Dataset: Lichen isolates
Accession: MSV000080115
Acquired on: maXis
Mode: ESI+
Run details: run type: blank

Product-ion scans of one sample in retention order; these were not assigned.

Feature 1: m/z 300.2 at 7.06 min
283.2=1000 133.1=294 177.1=137 250.4=105 68.7=97 247.2=96
243.4=90 257.2=88 138.7=86 106.4=81 112.0=81 279.2=81
171.1=77 178.1=73 179.1=73 134.8=71 284.2=71 211.1=69
265.2=69 195.1=67 221.1=67 223.0=67

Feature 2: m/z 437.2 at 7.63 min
437.2=1000 437.2=78 218.1=77 295.8=77 284.0=74 233.0=68
247.5=66 261.1=63 388.0=63 116.9=62 182.9=62 418.3=61
332.2=59 382.8=58 409.3=53 437.3=53 139.0=51 199.3=51
365.9=51 346.1=49 119.0=47 296.2=47

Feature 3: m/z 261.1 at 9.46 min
261.1=1000 180.8=116 230.5=116 59.3=112 72.0=112 195.1=110
260.8=105 135.5=101 190.0=101 183.4=97 124.5=95 153.0=95
186.0=95 230.0=93 86.0=91 145.7=89 259.1=89 139.2=86
161.1=84 207.0=84 239.9=84 53.5=80

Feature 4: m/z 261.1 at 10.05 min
261.1=1000 261.0=107 125.0=105 238.5=102 78.3=96 236.9=96
156.9=92 168.1=91 162.0=89 85.6=85 167.9=83 206.9=79
126.7=78 237.9=78 169.0=74 193.0=74 223.0=72 235.9=72
218.5=70 218.9=70 258.0=70 174.1=68

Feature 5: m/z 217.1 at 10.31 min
217.1=1000 88.2=122 158.5=108 171.1=105 164.5=103 165.0=103
202.2=101 61.0=93 146.8=89 152.9=89 175.0=89 176.1=89
87.0=85

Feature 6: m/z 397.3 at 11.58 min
397.3=1000 381.3=176 379.3=150 382.3=135 397.2=130 333.1=126
394.4=98 245.2=95 169.9=91 346.3=91 395.2=87 303.6=85
298.4=82 342.1=82 256.1=80 357.9=80 207.2=78 380.3=78
103.0=74 307.3=74 355.0=74 357.2=74

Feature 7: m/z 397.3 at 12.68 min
397.3=1000 379.3=62 380.3=60 329.3=54 286.5=49 360.5=49
361.6=48 142.0=47 387.9=44 381.3=42 133.0=41 308.2=41
341.2=41 344.0=41 385.7=41 235.1=41 249.9=41 267.1=41
327.0=41 351.7=41 318.9=40 355.3=40

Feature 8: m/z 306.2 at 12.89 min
306.2=1000 172.1=517 221.1=442 268.8=433 193.9=417 254.6=408
306.2=408 304.3=392 45.0=383 220.0=375 69.5=367 283.5=367
299.8=358 173.1=350 285.4=350 280.9=333 109.9=317 238.9=317
135.1=300 136.0=300 272.0=300 281.9=300

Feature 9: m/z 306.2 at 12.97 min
306.2=1000 255.5=702 197.1=667 224.3=656 57.9=609 200.9=575
137.0=541 64.3=529 269.4=529 201.6=506 239.6=506 161.0=483
270.2=483 212.2=460 234.1=460 304.3=460 150.6=448 189.8=448
304.2=437 259.0=425 291.9=425 145.9=414

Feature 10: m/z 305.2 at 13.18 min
305.2=1000 305.2=125 83.5=87 305.0=82 187.5=81 202.9=81
221.4=81 83.4=80 121.1=78 181.2=74 280.7=74 233.7=71
104.7=69 303.2=69 172.1=65 262.5=63 142.0=62 152.9=62
146.1=59 100.8=57 260.5=57 264.9=57

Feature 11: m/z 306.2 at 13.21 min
239.2=1000 306.2=939 306.2=867 146.5=626 244.0=626 197.9=614
289.1=603 240.2=566 262.9=554 218.9=542 161.0=530 91.0=518
268.5=506 304.2=506 222.0=482 257.2=482 287.9=482 88.4=470
232.1=470 227.9=458 207.1=434

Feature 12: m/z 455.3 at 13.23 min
239.2=1000 240.2=177 453.3=133 171.1=97 419.7=92 150.1=87
151.6=84 186.9=82 141.2=79 223.1=79 63.4=76 257.3=76
46.7=72 134.1=72 280.2=72 398.3=71 241.2=69 162.2=67
212.0=67 166.4=66 191.0=66 317.8=66

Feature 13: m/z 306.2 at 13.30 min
306.2=1000 306.3=490 274.1=374 92.9=342 123.1=329 173.9=329
68.9=323 222.0=316 226.2=316 227.9=297 285.5=290 286.3=290
304.3=290 304.3=290 184.9=284 245.2=284 248.9=284 263.9=284
295.4=277 64.6=264 222.9=264 190.9=258

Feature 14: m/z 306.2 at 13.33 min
306.2=1000 266.3=452 68.6=354 133.1=354 116.9=313 162.7=299
162.2=292 231.2=292 260.9=292 303.9=292 262.8=285 240.5=278
143.9=271 249.2=271 300.1=264 63.7=257 91.9=257 171.4=250
195.5=243 255.1=243 302.9=243 304.1=243

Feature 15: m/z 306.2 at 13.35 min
306.2=1000 183.6=456 254.9=416 253.2=408 209.1=400 147.3=384
264.2=384 95.1=368 235.6=360 251.1=352 254.3=352 282.9=336
65.4=320 235.3=320 166.9=312 195.1=312 175.5=304 224.9=304
263.9=304 108.1=296 151.0=296 158.0=296

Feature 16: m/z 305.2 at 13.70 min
305.2=1000 305.2=176 149.0=118 136.1=74 157.4=74 195.4=70
148.6=68 229.3=68 261.1=66 245.9=65 47.3=61 180.9=61
198.6=61 272.1=61 154.7=58 303.2=57 203.9=56 305.0=56
305.3=56 288.2=53 216.1=52 87.0=49

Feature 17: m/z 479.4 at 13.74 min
479.4=1000 461.4=362 421.4=301 321.3=285 462.4=166 62.2=79
226.1=77 322.3=75 355.2=74 422.3=74 225.1=71 477.5=70
421.1=69 459.1=67 459.4=67 121.1=66 121.8=65 246.2=64
328.6=64 412.8=64 378.0=62 477.4=62

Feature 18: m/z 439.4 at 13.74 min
421.4=1000 439.4=494 422.4=245 437.4=180 383.3=139 266.2=103
257.0=93 437.4=92 167.9=82 437.2=78 324.3=75 385.3=73
420.3=66 159.6=62 277.7=62 188.9=61 149.0=60 321.3=59
61.4=57 278.8=57 123.0=56 147.1=56

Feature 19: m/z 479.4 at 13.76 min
479.4=1000 461.4=608 321.3=439 422.4=292 462.4=223 421.4=177
322.3=125 425.4=117 436.5=98 123.3=95 125.1=91 129.1=91
313.9=86 423.4=84 227.1=78 309.0=75 360.5=73 226.2=70
182.6=69 461.2=69 479.4=67 177.9=66

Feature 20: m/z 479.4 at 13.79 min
461.4=1000 479.4=878 421.4=300 462.4=264 321.3=242 422.4=167
424.8=125 419.3=105 411.2=93 463.4=90 477.3=90 195.1=86
451.2=86 169.0=85 446.6=83 171.0=81 65.1=80 138.0=80
318.4=80 68.9=76 166.1=76 305.2=76

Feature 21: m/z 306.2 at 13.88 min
306.2=1000 264.6=430 85.6=370 92.7=370 226.2=370 303.9=348
156.2=333 272.9=333 174.6=326 242.5=326 122.1=319 275.1=319
46.6=311 79.9=311 172.9=311 184.9=311 270.5=311 304.3=304
98.7=296 296.9=289 263.1=282 306.2=222

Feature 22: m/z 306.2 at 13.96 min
306.2=1000 304.3=409 306.2=323 304.2=259 101.7=250 301.5=250
83.7=241 214.6=241 184.4=236 197.0=236 208.0=236 221.1=236
280.9=236 112.2=227 263.9=227 283.9=223 266.9=218 200.9=195
279.8=195 280.9=191 285.9=191 79.6=186

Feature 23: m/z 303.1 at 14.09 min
303.1=1000 280.9=296 246.4=159 264.4=156 162.9=145 271.0=142
261.9=137 244.9=134 264.9=134 301.3=134 131.2=131 285.9=131
143.1=129 184.9=129 282.1=129 200.9=126 276.4=126 262.1=123
303.0=123 212.1=120 140.6=117 169.9=117

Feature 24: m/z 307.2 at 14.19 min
305.2=1000 307.2=168 305.3=115 305.3=65 305.2=64 268.1=63
73.2=60 71.2=55 110.3=53 163.9=53 307.3=53 227.1=50
284.0=50 296.3=47 122.1=46 142.0=45 140.6=44 144.9=43
306.9=43 77.8=42 200.9=42 256.6=42

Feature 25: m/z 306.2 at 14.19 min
306.2=1000 304.3=592 83.5=557 110.7=470 162.1=470 290.2=461
226.9=444 282.9=444 300.3=426 155.4=417 274.1=400 221.3=391
289.8=391 100.9=383 122.0=383 207.0=383 256.2=383 159.2=374
161.1=357 217.8=357 304.3=357 208.9=348

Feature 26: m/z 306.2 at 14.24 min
306.2=1000 141.2=423 127.1=416 274.9=409 298.3=401 237.0=394
145.1=372 108.6=365 264.9=365 304.2=365 304.3=365 240.9=358
97.0=343 230.3=336 295.8=336 214.1=328 53.9=321 230.2=314
265.2=314 220.1=306 58.8=299 215.1=299

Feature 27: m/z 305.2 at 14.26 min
305.2=1000 305.2=171 146.7=74 51.2=71 301.0=63 298.1=60
65.7=59 77.9=59 234.9=59 291.5=59 303.2=59 237.9=56
96.3=55 167.4=52 217.2=52 301.9=52 260.2=51 110.2=49
290.2=49 294.2=48 289.3=46 161.1=45

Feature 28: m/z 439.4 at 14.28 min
421.4=1000 439.4=753 383.3=305 422.4=286 423.4=225 437.4=195
384.3=151 437.2=139 119.1=104 206.5=104 233.1=102 134.0=95
108.6=91 419.4=91 60.3=89 399.0=89 365.3=87 395.8=87
163.5=86 417.3=86 420.4=84 421.4=84

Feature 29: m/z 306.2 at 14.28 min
306.2=1000 240.0=475 265.7=450 263.5=441 100.4=433 187.0=433
267.1=433 66.6=417 211.1=417 70.4=408 263.9=408 306.2=392
293.1=383 304.3=383 140.1=375 207.2=358 263.7=350 78.0=342
225.9=342 57.0=333 143.5=333 111.8=308

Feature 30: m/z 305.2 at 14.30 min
305.2=1000 305.2=156 260.9=80 102.4=77 108.7=77 245.1=77
208.9=74 199.2=73 123.1=71 191.9=68 242.5=68 122.1=67
166.9=67 99.9=65 100.8=64 202.9=64 134.1=62 255.9=62
305.3=61 305.1=59 121.8=58 161.1=58

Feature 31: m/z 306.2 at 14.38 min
306.2=1000 264.9=534 265.9=517 136.5=500 160.4=500 160.1=474
235.1=431 78.7=422 273.2=414 195.1=405 114.6=397 55.8=379
283.9=379 306.3=379 201.4=371 261.1=371 304.3=371 235.9=362
60.0=353 76.2=353 240.1=353 266.1=353

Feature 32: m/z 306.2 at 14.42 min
306.2=1000 204.8=364 226.5=340 121.2=309 164.3=302 119.1=284
56.9=272 159.0=266 245.9=266 304.2=266 294.8=259 158.3=253
306.1=253 139.1=241 248.0=235 259.0=229 304.3=229 141.1=216
235.9=216

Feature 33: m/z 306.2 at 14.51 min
306.2=1000 306.3=400 196.6=302 60.3=265 249.2=251 101.6=247
239.2=247 122.9=242 299.9=228 82.3=223 179.9=214 145.9=209
220.4=209 243.9=205 157.9=200 245.1=200 89.7=195 178.1=191
59.1=186 163.2=186 275.4=186 59.9=181

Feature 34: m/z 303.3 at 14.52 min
172.9=1000 138.0=979 303.2=958 203.4=937 228.1=937 129.0=916
189.0=916 279.3=916 103.7=896 195.1=896 249.1=833 129.1=770
259.2=770 263.9=770 190.9=750 219.9=750 237.2=729 301.7=729
303.1=729 301.1=542

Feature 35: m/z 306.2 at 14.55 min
306.2=1000 273.1=219 158.0=212 302.6=205 165.2=192 234.1=171
170.3=164 167.0=158 257.2=154 282.9=154 204.8=151 276.9=151
294.1=151 304.2=151 283.0=144 291.3=137 225.4=134 151.1=130
304.3=127 235.9=120 264.2=120

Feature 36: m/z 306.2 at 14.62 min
306.2=1000 306.2=570 243.9=335 144.7=296 281.1=279 296.1=274
183.7=268 229.1=268 280.9=268 169.2=257 205.4=251 276.2=251
304.3=246 147.4=240 303.2=235 136.2=223 290.9=223 289.1=218
154.8=212 203.9=212 239.9=212 165.0=207

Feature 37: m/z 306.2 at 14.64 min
306.2=1000 132.6=414 289.1=317 179.9=312 166.6=285 142.6=258
112.2=253 65.2=247 261.2=247 281.8=242 245.1=231 69.8=210
231.4=210 142.6=204 283.9=204 88.5=199 132.7=199 147.1=194
188.1=194 283.9=194 126.9=188 177.9=188

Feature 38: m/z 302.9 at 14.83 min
204.2=1000 69.8=924 301.2=924 140.2=906 219.4=868 300.1=849
301.2=849 241.6=812 282.3=792 200.5=755 201.9=755 219.1=755
291.2=755 189.0=736 237.1=717 272.1=717 285.3=698 243.1=679
273.2=679 301.1=679 215.1=660 303.2=660

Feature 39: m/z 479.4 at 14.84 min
479.4=1000 461.4=382 421.4=156 321.3=150 462.4=120 322.3=73
463.4=50 477.4=42 225.2=31 125.1=27 464.4=24 422.4=24
423.4=23 459.4=23 407.5=21 460.8=21 118.1=20 165.8=20
339.2=20 462.2=19 263.2=19 404.5=18

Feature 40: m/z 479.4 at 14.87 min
479.4=1000 461.4=269 321.3=188 421.4=143 462.4=131 322.3=87
422.4=47 463.4=41 323.3=27 439.8=26 406.4=26 477.4=25
125.1=24 469.5=21 464.4=21 197.2=20 346.1=19 359.7=19
479.3=19 356.3=18 210.1=17 415.7=17

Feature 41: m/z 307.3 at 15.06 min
305.2=1000 307.2=101 305.2=85 55.1=78 305.1=74 218.9=72
103.4=66 171.0=66 204.1=64 201.9=61 167.1=59 168.8=58
197.0=58 265.9=58 279.1=56 305.3=56 220.1=55 222.0=55
307.2=52 307.3=35

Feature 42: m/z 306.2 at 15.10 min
306.2=1000 247.2=186 306.3=186 191.4=150 99.3=135 239.2=132
128.1=130 241.0=125 175.7=122 236.4=122 274.5=122 147.2=120
264.1=120 149.0=117 115.2=115 151.3=115 232.1=115 259.6=115
303.3=115 69.8=109 189.6=109 108.9=107

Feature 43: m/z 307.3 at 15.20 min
305.2=1000 305.2=88 249.2=75 276.4=74 185.2=71 236.3=70
296.6=70 130.2=68 222.9=68 100.5=66 161.0=66 170.1=64
229.8=63 240.9=63 283.6=61 131.0=59 307.2=59 223.9=57
153.0=56 244.9=54 59.9=53 307.3=53

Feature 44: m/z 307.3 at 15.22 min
305.2=1000 305.2=115 216.3=67 258.2=59 149.0=56 133.7=55
145.1=53 268.8=53 116.2=52 305.1=47 239.2=45 124.8=44
248.2=43 71.4=42 73.5=42 254.2=42 307.2=42 167.0=40
224.9=40 171.5=39 207.5=39 291.7=39

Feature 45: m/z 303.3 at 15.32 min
162.9=1000 125.4=885 256.1=885 235.2=869 262.5=820 265.9=820
80.6=754 269.4=754 274.2=754 196.8=738 285.3=721 49.3=688
271.2=688 243.1=672 55.5=656 207.9=639 221.0=639 91.0=606
187.1=590 292.8=590 303.3=574 301.1=558

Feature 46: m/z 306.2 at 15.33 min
306.2=1000 150.0=352 149.0=263 306.2=239 101.5=219 203.8=199
94.3=193 296.2=193 237.6=183 195.5=176 148.1=169 54.9=166
222.4=163 47.8=150 214.0=150 253.7=150 272.6=150 304.1=150
56.3=146 239.1=146 139.3=143 158.7=143

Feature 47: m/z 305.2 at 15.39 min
305.2=1000 305.2=224 149.0=87 238.9=64 177.6=58 207.9=55
226.8=51 238.2=49 288.8=48 148.9=47 262.2=47 295.3=46
246.0=45 217.1=44 290.2=44 304.9=43 206.5=42 300.7=42
97.9=41 235.9=41 261.5=41 56.5=40

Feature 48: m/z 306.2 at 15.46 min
306.2=1000 149.0=784 217.5=405 288.9=392 54.1=379 219.8=373
73.3=353 291.3=333 230.2=327 290.7=320 51.0=307 106.4=301
69.9=294 133.4=294 288.2=288 304.2=288 190.0=268 108.5=261
215.6=261 99.4=255 299.7=255 116.9=248

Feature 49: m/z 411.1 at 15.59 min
411.1=1000 409.3=174 296.1=111 292.9=109 195.1=101 299.2=95
323.2=90 360.4=90 216.3=89 218.0=89 239.0=89 343.3=89
80.2=87 320.3=87 299.9=84 203.2=82 251.1=82 408.3=82
411.3=82 225.2=80 411.3=75 125.1=74

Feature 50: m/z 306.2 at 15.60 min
149.0=1000 306.3=325 89.4=301 150.0=296 156.9=277 306.2=277
84.6=272 164.6=267 196.7=267 80.8=252 174.1=252 304.2=248
61.7=243 237.9=243 304.2=233 256.0=228 294.3=228 62.1=223
294.2=223 73.7=219 91.4=219 111.1=204

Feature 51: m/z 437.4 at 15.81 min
437.4=1000 435.4=210 437.2=190 419.4=168 437.3=166 357.4=164
247.2=134 420.4=128 86.6=124 421.4=116 247.1=104 369.1=104
355.2=102 157.1=100 265.1=98 392.2=98 229.4=96 384.8=94
301.1=92 351.1=92 374.2=92 395.0=92

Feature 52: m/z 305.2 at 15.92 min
305.2=1000 305.2=114 149.0=109 247.5=56 74.6=53 211.2=48
70.6=46 207.9=46 262.1=46 134.9=44 173.4=44 168.3=43
202.1=43 71.5=42 245.0=42 303.1=40 303.2=40 290.6=38
263.9=36 218.5=36 267.2=36 230.6=35

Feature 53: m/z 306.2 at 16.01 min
306.2=1000 233.9=266 114.8=261 277.2=234 284.4=234 304.3=229
215.8=225 202.0=220 293.1=220 157.5=216 277.9=216 225.4=211
222.9=206 149.0=202 172.1=202 306.2=197 128.8=193 233.1=193
286.1=193 213.5=188 216.8=188 261.4=188

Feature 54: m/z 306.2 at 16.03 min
306.2=1000 149.0=413 294.8=308 239.2=293 60.9=274 134.7=274
151.0=264 224.5=264 238.8=264 221.0=245 157.9=236 303.3=226
161.0=221 199.1=221 222.1=221 107.1=216 159.0=216 70.6=212
166.9=212 272.9=212 225.9=207 304.3=207

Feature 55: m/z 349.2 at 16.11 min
349.2=1000 349.1=81 287.0=75 349.3=73 128.7=70 128.4=63
347.2=61 145.0=57 349.3=56 107.0=54 281.9=54 93.0=53
101.5=53 234.2=51 274.9=51 330.3=51 342.3=51

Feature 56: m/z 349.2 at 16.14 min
349.2=1000 347.2=113 82.6=84 138.0=84 135.1=72 240.2=72
247.9=72 194.8=69 202.9=64 253.9=63 193.2=61 224.4=61
341.0=61 123.0=60 347.3=53

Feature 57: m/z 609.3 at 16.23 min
609.3=1000 606.4=50 191.1=44 473.0=44 207.1=42 607.4=42
176.4=37 398.3=37 330.8=37 575.0=37 302.7=35 503.5=34
363.4=33 371.2=33 380.2=33 505.4=33 331.9=32 509.9=32
605.5=32 606.9=32 301.1=31 330.3=30

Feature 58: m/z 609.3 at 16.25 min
609.3=1000 322.2=47 606.4=47 336.9=45 473.3=44 456.5=43
390.5=43 559.6=41 609.1=41 507.5=40 525.1=39 564.3=39
461.9=38 329.2=37 396.0=36 505.8=35 608.9=35 541.3=35
573.8=35 571.5=34 206.9=33 433.5=33

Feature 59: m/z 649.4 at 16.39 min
649.5=1000 542.4=113 583.2=111 394.1=103 525.3=97 640.6=94
424.9=90 497.4=88 430.2=86 442.9=86 173.1=82 545.5=82
144.1=80 226.9=78 607.3=78 280.0=76 440.9=76 579.3=76
117.3=74 515.9=74 335.0=72 376.9=72

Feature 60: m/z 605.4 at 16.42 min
605.4=1000 603.1=120 379.2=116 171.1=114 600.0=108 296.2=100
569.4=98 605.7=98 254.1=94 423.4=94 602.9=94 214.1=92
470.8=92 568.8=92 466.4=88 107.0=83 352.2=83 521.9=83
319.2=81 587.2=81 603.0=81 173.1=79
